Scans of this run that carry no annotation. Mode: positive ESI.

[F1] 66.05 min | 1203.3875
LARGE (above 30% of base peak): 1127.2961
MEDIUM (5-30%): 415.1341, 462.5339, 806.6841, 901.5164, 1141.3076
SMALL (below 5%): 430.1988, 769.4513, 865.8456, 1144.3474, 1174.7639

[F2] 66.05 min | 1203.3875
LARGE (above 30% of base peak): 1126.4429
MEDIUM (5-30%): 430.2317, 782.6877, 835.5492, 837.8098, 838.8632, 904.3563, 919.6039, 1018.3469, 1024.3053, 1118.6469, 1125.2499, 1127.3239, 1152.6132, 1171.1372
SMALL (below 5%): 429.3409, 489.3838, 508.6039, 589.4023, 620.5353, 771.3816, 917.9720, 960.7583, 991.8865, 1009.2581, 1068.1531, 1086.3224, 1099.2230, 1116.0315, 1186.3822

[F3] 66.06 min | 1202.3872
LARGE (above 30% of base peak): 1125.4231
MEDIUM (5-30%): 903.0908, 1124.2557, 1202.3896
SMALL (below 5%): 311.0898, 381.2649, 429.8121, 727.7310, 743.7809, 760.5468, 807.7103, 837.9847, 872.5905, 874.8236, 974.9512, 1023.2264, 1038.3055, 1049.0573, 1072.8966, 1097.1268, 1117.0612, 1126.7499, 1143.7799, 1167.4333, 1183.8389, 1184.9053

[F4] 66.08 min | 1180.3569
LARGE (above 30% of base peak): 237.0790, 238.0795, 239.0757
MEDIUM (5-30%): 163.0603, 223.0638, 240.0770
SMALL (below 5%): 131.0348, 131.1461, 149.0445, 165.0563, 224.0645, 225.0458, 227.0389, 241.0710, 299.0651, 311.0985, 312.0967, 313.0945

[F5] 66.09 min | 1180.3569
LARGE (above 30% of base peak): 1131.3785
MEDIUM (5-30%): 1130.5566
SMALL (below 5%): 909.2987, 1129.2823

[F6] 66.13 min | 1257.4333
LARGE (above 30% of base peak): 519.0540, 534.4209, 636.5280, 680.8446, 684.5167, 694.4186, 725.5225, 734.6786, 822.6257, 835.7986, 849.9941, 855.0933, 879.1946, 906.1166, 934.7955, 962.2002, 1026.9799, 1089.3016, 1135.0510, 1136.9684, 1157.0725, 1169.0439, 1170.1829, 1181.3916, 1198.2521, 1198.9646, 1210.3845, 1211.9537, 1240.4476
MEDIUM (5-30%): 313.1782, 656.6270, 981.5355, 1073.2012, 1084.2860, 1180.1937, 1217.6483

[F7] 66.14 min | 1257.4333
LARGE (above 30% of base peak): 837.6492, 922.9497, 943.4778, 953.6815, 987.0875, 995.6740, 1000.7992, 1143.9253, 1181.8888, 1199.0354, 1200.4100, 1215.3773, 1240.1708, 1240.8167
MEDIUM (5-30%): 447.4843, 590.7706, 649.5808, 659.3558, 756.6826, 949.4550, 973.1598, 976.2527, 1014.6891, 1046.1158, 1052.5190, 1068.2041, 1097.6934, 1129.9480, 1133.7263, 1186.3881, 1196.1351, 1196.8486, 1197.8274, 1225.6426, 1228.1361, 1239.2404

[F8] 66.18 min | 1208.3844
LARGE (above 30% of base peak): 281.0616, 415.2708, 893.8737, 904.9922, 924.7081, 951.8551, 960.8306, 1062.1046, 1131.4210, 1150.7479, 1164.1759, 1190.3622
MEDIUM (5-30%): 381.3462, 438.3916, 501.5025, 529.7756, 552.5217, 633.7792, 735.5675, 804.6204, 832.3903, 837.8540, 856.7852, 890.9020, 901.7341, 907.2771, 908.7595, 910.7582, 932.8096, 1045.9563, 1111.1305, 1147.0902, 1165.0999

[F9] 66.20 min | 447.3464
LARGE (above 30% of base peak): 141.0280, 289.0303
MEDIUM (5-30%): 85.0998, 99.0859, 307.1277
SMALL (below 5%): 148.9035, 431.0909

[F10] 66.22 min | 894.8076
LARGE (above 30% of base peak): 184.0732
MEDIUM (5-30%): 293.2080, 317.2088, 318.2120, 319.2245, 549.4870, 575.5032, 577.5176, 611.4648, 612.4683, 613.4785, 637.4797, 638.4827
SMALL (below 5%): 95.0856, 109.1011, 124.9998, 185.0772, 291.1916, 551.5035, 614.4822, 639.5002

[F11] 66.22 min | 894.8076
LARGE (above 30% of base peak): 549.5192, 551.5231, 575.5494, 577.5549, 831.7963
MEDIUM (5-30%): 593.5383, 611.4871, 613.5105, 876.8462
SMALL (below 5%): 184.0316, 317.1632, 547.4843, 576.6949, 578.4584, 603.5387, 612.5959, 637.5103, 638.5045, 639.5448, 809.7213, 813.8391, 836.7225, 849.6473

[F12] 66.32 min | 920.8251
LARGE (above 30% of base peak): 575.5573, 577.5552, 601.5646, 603.6036, 857.7986
MEDIUM (5-30%): 619.5558, 835.7240, 839.9142, 902.8248
SMALL (below 5%): 573.5292, 576.4659, 593.5958, 602.6599, 638.5289, 639.5249, 640.5979, 838.7013, 858.5383, 875.8857

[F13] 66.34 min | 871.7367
LARGE (above 30% of base peak): 589.5498, 615.5792
MEDIUM (5-30%): 577.6035, 599.5519, 616.5177, 853.8975
SMALL (below 5%): 295.1993, 321.2704, 573.5917, 587.5202, 590.5035, 600.6033, 614.7064, 617.5879, 811.7981, 853.2083

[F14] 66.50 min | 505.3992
LARGE (above 30% of base peak): 487.4388
MEDIUM (5-30%): 221.0878, 281.0946, 282.1144, 283.0825, 319.3100, 323.2578, 343.1892, 393.3657, 417.1465, 424.2635, 431.3902, 442.3883, 443.4062, 445.2999, 447.1789, 459.3828, 460.3177, 461.3466, 469.5108, 477.5838, 488.3026, 489.1857, 496.9983
SMALL (below 5%): 195.0925, 247.2697, 295.2087, 299.1258, 317.2892, 335.9965, 365.4301, 405.3681, 429.3686, 462.5145, 463.4596, 476.3230

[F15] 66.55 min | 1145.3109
LARGE (above 30% of base peak): 237.0790
MEDIUM (5-30%): 223.0632, 238.0798, 239.0759
SMALL (below 5%): 163.0607, 311.0974, 355.0703

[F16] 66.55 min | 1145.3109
LARGE (above 30% of base peak): 237.0447, 238.0051, 355.1382
MEDIUM (5-30%): 239.1088, 281.1467, 282.0894, 311.1800, 312.1309, 341.1134, 342.1330, 356.2292, 357.1801, 371.1350, 373.1571, 385.1520, 429.0505, 430.1576, 431.1274, 445.2028, 446.2272, 447.2111, 459.2414, 461.2986, 503.2370, 504.2931, 505.2026, 533.2791, 607.2750, 608.1976, 609.2036, 683.2841, 831.3627, 1113.4268, 1114.4825, 1128.1862
SMALL (below 5%): 535.2040

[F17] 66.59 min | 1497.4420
LARGE (above 30% of base peak): 897.5912, 899.6422
MEDIUM (5-30%): 599.7061, 721.6991, 796.6134, 862.8069, 874.4204, 875.6647, 877.7012, 878.5376, 879.5514, 895.5475, 898.4985, 902.3848, 906.3392, 1256.4998, 1370.3346, 1422.5007, 1494.8322
SMALL (below 5%): 623.6545

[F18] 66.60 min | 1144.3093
LARGE (above 30% of base peak): 237.0312, 311.0682, 355.0764
MEDIUM (5-30%): 238.0768, 266.9697, 281.0500, 282.0192, 312.1157, 340.9943, 342.0418, 356.0067, 371.0552, 372.1678, 385.2109, 429.0960, 430.1048, 445.1765, 446.2217, 459.0969, 460.1630, 503.2376, 504.2040, 533.2384, 534.2261, 607.3383, 608.1616, 682.3196, 755.5479, 756.3651, 830.2711, 1112.3510
SMALL (below 5%): 250.9445, 325.1176, 519.1759, 829.3340, 1113.4904

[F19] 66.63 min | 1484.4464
LARGE (above 30% of base peak): 450.3744, 893.3447, 1007.1909, 1466.4170
MEDIUM (5-30%): 735.4494, 1420.9342, 1425.1039

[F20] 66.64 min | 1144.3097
LARGE (above 30% of base peak): 236.9837, 311.0519
MEDIUM (5-30%): 266.9569, 281.0575, 340.9887, 355.0248, 371.0127, 385.0851, 429.1351, 445.0732, 459.1088, 503.0406, 519.1492, 533.2170, 607.2439, 681.1997, 755.3363, 829.2576, 1112.4662
SMALL (below 5%): 250.9216, 324.9269, 415.1127, 1084.2020, 1111.3750, 1126.2229, 1127.1490

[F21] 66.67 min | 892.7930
LARGE (above 30% of base peak): 184.0730
MEDIUM (5-30%): 226.1075, 591.4942, 592.5013, 637.4822
SMALL (below 5%): 95.0857, 97.1014, 121.1013, 125.0003, 140.8426, 146.9819, 163.2060, 163.8682, 214.8372, 317.2073, 333.9554, 348.2490, 495.2390, 562.0024, 576.5103, 577.5079, 593.4897, 618.5095, 619.5262, 630.9476, 742.4062, 828.9617, 849.2681, 871.4932, 871.8349

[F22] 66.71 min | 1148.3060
LARGE (above 30% of base peak): 237.0789, 238.0795, 239.0759
MEDIUM (5-30%): 223.0633, 240.0794
SMALL (below 5%): 163.0607, 224.0631, 225.0437, 311.0990, 374.2162, 508.0757, 1065.4020

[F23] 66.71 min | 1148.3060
LARGE (above 30% of base peak): 237.0773, 238.0055, 239.0304, 355.0895, 357.0732, 431.2402
MEDIUM (5-30%): 239.9949, 311.2073, 312.1421, 313.0476, 314.0845, 314.9944, 341.0251, 356.0666, 371.0350, 372.1589, 373.0951, 386.1613, 387.1595, 388.3025, 429.1249, 430.0979, 432.1693, 433.2343, 446.0925, 460.2577, 461.1819, 535.1697, 683.3673, 685.2277, 757.3192, 758.2140, 832.2861, 1115.2661, 1129.9083, 1131.2446

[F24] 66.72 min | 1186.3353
LARGE (above 30% of base peak): 567.5176, 795.7100, 801.6759, 837.8794, 838.9385, 1125.3611, 1126.1598, 1127.2878, 1130.1991, 1142.2408, 1169.0637, 1170.0575
MEDIUM (5-30%): 393.3610, 539.2454, 768.9484, 772.9260, 778.5740, 839.8541, 907.9701, 914.8892, 931.8966, 942.0264, 969.8124, 981.1902, 981.8916, 995.1322, 1006.9071, 1039.9502, 1044.9988, 1067.5522, 1097.3959, 1101.2587, 1113.2969, 1124.1271, 1159.2163, 1170.8999

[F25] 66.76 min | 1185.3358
LARGE (above 30% of base peak): 408.3405, 529.6281, 584.0986, 587.2433, 737.6522, 837.9498, 872.8823, 970.0579, 971.9487, 1008.1125, 1045.8726, 1125.4624, 1150.1504, 1168.3405, 1169.2029
MEDIUM (5-30%): 560.2325, 571.6300, 574.4686, 623.0990, 634.6233, 681.1204, 722.5413, 784.9518, 900.8578, 950.0264, 1023.6829, 1025.8800, 1076.1458, 1089.2404, 1105.8931, 1110.9742, 1112.9427, 1126.2559, 1131.7845, 1141.2935, 1156.1256

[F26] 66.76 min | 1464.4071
LARGE (above 30% of base peak): 1243.9235, 1297.8204
MEDIUM (5-30%): 117.1127, 177.9072, 185.0784, 220.0582, 357.8044, 408.3064, 539.9914, 647.4496, 666.7027, 745.0154, 746.2842, 824.4670, 912.7805, 1084.2611, 1242.7445

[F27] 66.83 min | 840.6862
LARGE (above 30% of base peak): 197.0435, 780.7087, 781.7144, 795.7037, 823.7843
MEDIUM (5-30%): 543.5387, 545.5482, 597.5623, 599.6152, 601.6317, 655.6510, 779.7727
SMALL (below 5%): 231.1954, 237.1661, 263.1880, 313.3076, 339.2374, 467.4330, 535.5886, 547.5918, 567.7109, 569.5336, 573.5629, 595.5922, 603.5958, 645.5509, 656.7230, 699.6119, 713.5847, 763.6781, 777.7321, 782.6422, 793.6555, 796.4896, 805.8658, 822.9757

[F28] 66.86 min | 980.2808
LARGE (above 30% of base peak): 149.0448, 221.0841, 225.0428, 239.0947, 281.0511, 285.0095, 299.0617, 341.0178, 355.0697, 359.0284, 415.0364
MEDIUM (5-30%): 147.0654, 167.0552, 207.0322, 266.9993, 295.1034, 326.9645, 344.9761, 400.9857, 418.9940, 429.0883, 475.0028
SMALL (below 5%): 209.0097, 223.0618, 324.9881, 342.9968, 460.9517, 503.1085

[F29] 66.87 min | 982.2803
LARGE (above 30% of base peak): 149.0447, 221.0840, 225.0426, 239.0946, 281.0512, 285.0091, 299.0616, 341.0179, 355.0701, 359.0284, 360.0290, 361.0262
MEDIUM (5-30%): 147.0644, 150.0437, 151.0415, 167.0551, 222.0850, 223.0797, 226.0426, 227.0389, 282.0513, 283.0482, 286.0095, 300.0619, 301.0588, 342.0186, 343.0153, 344.9753, 356.0703, 357.0688, 400.9821, 415.0368, 416.0357, 417.0324, 429.0869, 431.0855

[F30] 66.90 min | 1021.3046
LARGE (above 30% of base peak): 897.9728, 959.0691, 1003.9098, 1005.1106
MEDIUM (5-30%): 299.2771, 311.3315, 415.2714, 479.5072, 601.8032, 628.7483, 641.9910, 653.6069, 661.5962, 723.7102, 766.5746, 775.8605, 882.0994, 885.7737, 934.0673, 961.1791, 962.9498, 964.9525, 978.9312, 988.6876

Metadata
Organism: Mus musculus
Instrument: LTQ Orbitrap Velos Pro
Treatment: mock inoculation (PBS)
Time: 1 days
Material: lung
Method: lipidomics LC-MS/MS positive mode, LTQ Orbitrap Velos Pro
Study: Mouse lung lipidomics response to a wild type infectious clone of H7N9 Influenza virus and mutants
